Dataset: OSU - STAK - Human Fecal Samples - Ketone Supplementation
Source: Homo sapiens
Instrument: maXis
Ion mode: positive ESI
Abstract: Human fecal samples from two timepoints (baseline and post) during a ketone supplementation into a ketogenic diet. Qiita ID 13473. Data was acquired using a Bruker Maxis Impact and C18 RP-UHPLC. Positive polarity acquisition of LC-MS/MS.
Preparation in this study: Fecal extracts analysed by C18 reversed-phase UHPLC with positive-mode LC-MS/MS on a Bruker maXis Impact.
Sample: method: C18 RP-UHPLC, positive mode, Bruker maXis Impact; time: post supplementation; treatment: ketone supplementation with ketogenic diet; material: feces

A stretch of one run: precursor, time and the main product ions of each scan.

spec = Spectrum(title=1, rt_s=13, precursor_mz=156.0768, peak_list={68.054: 32, 81.047: 169, 82.055: 166, 83.062: 430, 84.068: 55, 93.046: 484, 95.062: 105, 110.072: 1000, 111.059: 34, 111.075: 57})

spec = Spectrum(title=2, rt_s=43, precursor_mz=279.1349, peak_list={70.067: 52, 84.083: 26, 91.056: 178, 92.062: 26, 110.074: 26, 116.072: 129, 119.049: 198, 136.076: 1000, 137.079: 98})

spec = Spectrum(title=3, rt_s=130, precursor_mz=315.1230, peak_list={70.068: 49, 84.081: 47, 86.098: 145, 95.088: 67, 105.035: 418, 110.070: 92, 129.101: 57, 149.060: 1000, 150.062: 95})

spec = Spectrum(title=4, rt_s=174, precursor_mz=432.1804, peak_list={110.072: 94, 129.102: 126, 136.077: 152, 164.070: 1000, 182.082: 302, 187.143: 118, 272.130: 157, 289.154: 294, 290.142: 101, 307.168: 114})

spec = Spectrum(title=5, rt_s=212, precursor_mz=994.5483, peak_list={227.176: 29, 574.272: 29, 637.284: 23, 671.325: 143, 672.327: 49, 768.377: 1000, 769.381: 385, 770.384: 96, 994.546: 203})

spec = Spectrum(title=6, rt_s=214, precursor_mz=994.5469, peak_list={508.241: 24, 574.273: 28, 637.282: 26, 671.325: 129, 672.331: 29, 768.378: 1000, 769.380: 389, 770.387: 89, 771.389: 26, 994.545: 188})

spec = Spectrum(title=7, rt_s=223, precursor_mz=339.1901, peak_list={97.065: 28, 124.076: 45, 126.091: 54, 136.076: 505, 164.070: 1000, 165.074: 146, 166.074: 33, 182.079: 200, 209.077: 26, 337.107: 55})

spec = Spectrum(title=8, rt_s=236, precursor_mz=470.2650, peak_list={126.092: 62, 156.077: 29, 166.086: 154, 180.103: 70, 285.160: 61, 343.165: 27, 344.172: 94, 345.180: 1000, 346.184: 207, 470.264: 483})

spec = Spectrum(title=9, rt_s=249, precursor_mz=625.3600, peak_list={301.154: 81, 343.165: 86, 344.172: 217, 468.248: 702, 469.251: 207, 540.005: 114, 593.333: 516, 594.337: 203, 622.029: 1000, 623.031: 244})

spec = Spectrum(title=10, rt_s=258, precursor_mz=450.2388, peak_list={110.073: 55, 128.073: 50, 166.087: 48, 310.126: 58, 324.145: 153, 325.153: 1000, 326.157: 200, 430.330: 241, 431.336: 66, 450.238: 71})

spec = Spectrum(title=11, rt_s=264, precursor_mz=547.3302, peak_list={272.152: 318, 297.160: 342, 298.165: 1000, 299.171: 258, 420.229: 181, 421.237: 238, 422.243: 702, 423.249: 233, 545.310: 146, 547.326: 493})

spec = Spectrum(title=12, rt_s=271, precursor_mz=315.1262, peak_list={83.088: 54, 105.035: 254, 109.066: 61, 123.077: 116, 137.098: 81, 149.059: 1000, 150.063: 72, 165.088: 50, 166.084: 51, 192.096: 57})

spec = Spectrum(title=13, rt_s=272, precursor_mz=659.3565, peak_list={180.102: 151, 303.170: 200, 377.169: 550, 411.173: 165, 466.230: 275, 474.221: 325, 484.245: 253, 502.254: 1000, 503.260: 326, 609.327: 155})

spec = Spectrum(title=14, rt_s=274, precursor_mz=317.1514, peak_list={105.034: 403, 106.037: 70, 149.060: 1000, 150.061: 103, 180.104: 92, 229.134: 406, 255.114: 75, 257.127: 196, 271.141: 102, 315.169: 69})

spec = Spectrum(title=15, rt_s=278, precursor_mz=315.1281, peak_list={97.067: 48, 105.035: 322, 125.095: 63, 135.080: 68, 137.060: 54, 148.075: 59, 149.059: 1000, 150.062: 139, 255.118: 83, 315.131: 70})

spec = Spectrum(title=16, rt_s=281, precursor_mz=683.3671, peak_list={192.101: 141, 194.117: 280, 204.102: 124, 220.097: 94, 266.101: 1000, 267.104: 141, 303.169: 309, 304.173: 57, 319.202: 180, 391.186: 174})

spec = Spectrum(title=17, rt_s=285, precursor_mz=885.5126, peak_list={343.164: 58, 468.248: 65, 593.331: 36, 633.330: 25, 634.332: 28, 760.427: 132, 761.436: 62, 882.475: 24, 883.497: 184, 885.511: 1000})

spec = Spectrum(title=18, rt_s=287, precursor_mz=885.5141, peak_list={343.168: 137, 468.250: 102, 593.337: 61, 759.418: 113, 760.419: 140, 761.435: 84, 762.425: 66, 882.479: 63, 883.490: 264, 885.513: 1000})

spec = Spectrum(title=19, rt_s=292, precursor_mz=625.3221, peak_list={393.971: 27, 455.988: 20, 475.994: 36, 477.990: 44, 500.237: 40, 540.006: 108, 541.009: 26, 558.016: 37, 622.029: 1000, 623.032: 230})

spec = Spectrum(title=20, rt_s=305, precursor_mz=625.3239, peak_list={393.970: 30, 464.219: 42, 477.987: 43, 482.231: 75, 500.238: 85, 540.008: 103, 558.012: 41, 622.029: 1000, 623.033: 248, 625.321: 41})

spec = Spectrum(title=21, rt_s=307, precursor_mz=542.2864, peak_list={162.112: 1000, 163.115: 98, 251.179: 230, 269.189: 52, 289.154: 158, 349.148: 87, 367.157: 66, 381.189: 53, 414.241: 97, 483.212: 62})

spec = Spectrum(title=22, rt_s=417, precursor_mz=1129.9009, peak_list={163.148: 29, 169.121: 29, 195.137: 39, 263.201: 31, 323.272: 37, 341.283: 145, 342.286: 31, 359.294: 1000, 360.298: 238, 361.300: 32})

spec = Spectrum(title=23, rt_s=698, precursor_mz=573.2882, peak_list={123.042: 1000, 137.057: 564, 179.066: 281, 181.083: 601, 193.083: 243, 195.098: 343, 197.078: 238, 237.108: 280, 255.119: 354, 329.156: 313})

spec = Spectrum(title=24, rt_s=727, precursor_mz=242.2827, peak_list={72.082: 33, 100.113: 209, 128.142: 26, 130.158: 106, 142.158: 1000, 143.163: 83, 147.079: 31, 184.204: 226, 186.220: 355, 242.282: 810})
